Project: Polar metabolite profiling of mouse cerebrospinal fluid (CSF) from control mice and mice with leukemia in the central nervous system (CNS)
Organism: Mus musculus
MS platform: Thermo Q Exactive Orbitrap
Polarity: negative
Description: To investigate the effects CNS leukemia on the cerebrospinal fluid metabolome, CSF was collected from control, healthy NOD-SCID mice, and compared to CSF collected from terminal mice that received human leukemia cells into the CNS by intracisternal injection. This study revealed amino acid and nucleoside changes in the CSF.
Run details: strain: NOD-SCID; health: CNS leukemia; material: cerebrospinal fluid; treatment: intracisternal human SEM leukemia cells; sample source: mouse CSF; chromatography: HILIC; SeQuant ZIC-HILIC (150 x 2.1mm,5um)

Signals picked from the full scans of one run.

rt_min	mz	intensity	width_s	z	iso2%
2.02	123.902	6.0e5	37	-	-
2.02	449.049	5.5e5	13	-	-
2.02	194.046	5.0e5	10	-	-
2.02	780.968	4.8e5	5	-	-
2.04	591.043	6.4e5	6	1	-
2.05	167.038	1.3e6	14	-	-
2.05	212.012	1.3e6	10	-	-
2.05	279.045	6.5e5	7	-	-
2.05	472.979	5.2e5	10	-	-
2.05	316.040	4.4e5	9	-	-
2.07	443.172	1.4e6	10	1	-
2.08	80.965	1.7e6	124	-	-
2.08	389.128	6.8e5	7	1	-
2.08	344.027	6.0e5	8	-	-
2.10	682.016	3.1e6	5	1	17
2.10	242.176	3.8e6	5	1	-
2.10	185.987	3.4e6	8	-	-
2.10	208.044	2.7e6	8	-	-
2.10	517.023	1.6e6	5	1	-
2.10	154.981	7.1e5	8	-	-
2.10	272.062	6.9e5	7	-	-
2.10	255.045	5.9e5	6	-	-
2.10	211.025	4.8e5	11	-	-
2.10	139.994	4.6e5	8	-	-
2.12	390.041	1.4e6	7	1	-
2.13	197.996	2.5e6	6	-	-
2.13	517.990	2.2e6	14	1	40
2.13	275.136	1.4e6	6	1	-
2.13	209.009	1.1e6	11	-	-
2.13	180.030	8.9e5	11	-	-
2.13	277.581	8.3e5	6	-	-
2.13	195.030	7.4e5	6	-	-
2.13	393.982	7.0e5	8	1	-
2.13	199.994	6.7e5	6	-	-
2.13	289.932	5.5e5	6	-	-
2.13	353.052	4.4e5	4	-	-
2.15	697.216	2.1e6	6	1	13
2.15	246.039	1.2e6	5	-	-
2.15	481.998	1.1e6	6	1	-
2.15	312.055	9.3e5	8	1	-
2.15	348.605	7.9e5	5	-	-
2.15	561.971	6.3e5	16	1	26
2.16	304.113	5.0e6	5	1	4
2.16	299.041	3.0e6	13	1	-
2.16	646.988	2.1e6	6	1	15
2.16	285.126	1.2e6	5	-	-
2.16	237.125	1.1e6	17	-	-
2.16	171.103	8.5e5	10	-	-
2.16	300.182	6.8e5	5	-	-
2.16	258.120	5.6e5	6	-	-
2.16	496.068	5.3e5	5	-	-
2.16	221.126	4.8e5	8	-	-
2.16	513.994	4.7e5	5	-	-
2.16	241.145	4.5e5	5	-	-
2.18	394.118	2.4e6	6	1	27
2.18	115.077	3.6e6	24	-	-
2.18	577.028	7.1e5	5	1	13
2.18	421.018	6.4e5	7	-	-
2.18	157.087	4.6e5	6	-	-
2.21	207.041	5.4e5	14	-	-
2.24	197.009	1.7e6	11	-	-
2.24	135.051	1.6e6	6	-	-
2.24	170.979	1.3e6	14	-	-
2.24	334.051	4.9e5	24	-	-
2.26	185.028	2.9e6	22	-	-
2.26	129.056	2.9e6	11	-	-
2.26	331.973	1.5e6	19	-	-
2.26	155.019	8.0e5	13	-	-
2.26	570.034	5.9e5	16	1	-
2.29	208.025	1.2e6	13	-	-
2.29	135.064	9.5e5	8	-	-
2.29	154.026	7.1e5	14	-	-
2.29	135.099	6.2e5	6	-	-
2.32	391.082	9.9e5	10	-	-
2.32	200.002	6.6e5	18	-	-
2.32	163.025	4.9e5	96	-	-
2.32	239.020	4.7e5	12	-	-
2.32	177.031	4.3e5	29	-	-
2.34	238.055	4.7e6	28	1	-
2.34	497.093	2.0e6	28	-	-
2.34	135.061	1.9e6	6	-	-
2.34	259.034	1.5e6	29	-	-
2.34	491.106	1.4e6	26	-	-
2.34	229.023	6.3e5	27	-	-
2.34	197.049	5.9e5	19	-	-
2.34	757.139	5.7e5	19	-	-
2.34	121.077	5.0e5	22	-	-
2.37	126.996	8.3e5	18	-	-
2.40	155.986	5.3e6	18	1	34
2.40	133.041	2.6e6	16	-	-
2.40	135.062	2.1e6	24	-	-
2.40	140.035	9.2e5	34	-	-
2.40	135.098	8.2e5	11	-	-
2.40	477.117	7.6e5	24	-	-
2.40	125.988	6.3e5	18	-	-
2.40	336.978	5.4e5	16	-	-
2.40	285.026	5.2e5	17	1	-
2.42	135.051	1.8e6	6	-	-
2.42	199.976	1.4e6	18	-	-
2.42	120.067	1.1e6	6	-	-
